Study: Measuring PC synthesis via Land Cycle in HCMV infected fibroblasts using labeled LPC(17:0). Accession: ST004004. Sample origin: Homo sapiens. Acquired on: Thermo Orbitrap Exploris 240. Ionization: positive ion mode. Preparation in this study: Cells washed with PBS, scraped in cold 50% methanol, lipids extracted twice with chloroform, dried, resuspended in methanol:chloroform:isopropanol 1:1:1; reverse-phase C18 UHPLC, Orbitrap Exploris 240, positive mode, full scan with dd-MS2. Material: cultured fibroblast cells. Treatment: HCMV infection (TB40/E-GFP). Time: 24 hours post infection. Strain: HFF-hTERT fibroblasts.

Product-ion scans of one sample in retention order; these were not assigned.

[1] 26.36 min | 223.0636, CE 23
**mid (8-33%)** 189.0874 73.9470 80.0568
**high (33-100%)** 223.0636

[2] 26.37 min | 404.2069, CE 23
**high (33-100%)** 228.9647 394.9851 371.8429 336.7397 153.8183 155.1693

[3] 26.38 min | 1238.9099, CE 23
**high (33-100%)** 228.9632 576.2169 243.0040 445.8785 157.2047 606.3117 466.0915 811.1302 414.1122

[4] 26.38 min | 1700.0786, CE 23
**high (33-100%)** 202.0892 457.7375 595.9357 677.2729 1098.7651 161.8827 1000.1550 694.6612 376.7308

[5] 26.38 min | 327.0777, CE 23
**mid (8-33%)** 202.0659 223.9250 105.0675
**high (33-100%)** 327.0780

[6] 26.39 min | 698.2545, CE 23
**high (33-100%)** 202.0894 228.9650 88.9783 295.1041 239.0958 116.1351 253.2711 464.5298 108.1190

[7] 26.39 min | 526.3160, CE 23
**high (33-100%)** 456.2083 424.8337 61.0557 205.9280 403.2321 255.2280 510.9959

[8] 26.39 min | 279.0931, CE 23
**low (0-8%)** 53.0686 228.9700 264.7663 166.8305 180.1326
**high (33-100%)** 279.0931

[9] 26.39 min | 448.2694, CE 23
**high (33-100%)** 228.9680 59.9063 346.9254 71.9832 56.8988 424.8550

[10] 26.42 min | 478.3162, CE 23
**high (33-100%)** 228.9618 101.0990 128.8593 69.9397 105.9782 399.0062 430.6799 267.2388 353.6862 350.2698 87.1167 328.3025 221.9990 396.3498

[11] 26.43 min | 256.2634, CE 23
**low (0-8%)** 256.1840
**high (33-100%)** 256.2632

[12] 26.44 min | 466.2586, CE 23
**high (33-100%)** 332.2908 67.0070 445.9444 453.9786 228.9662 55.0254
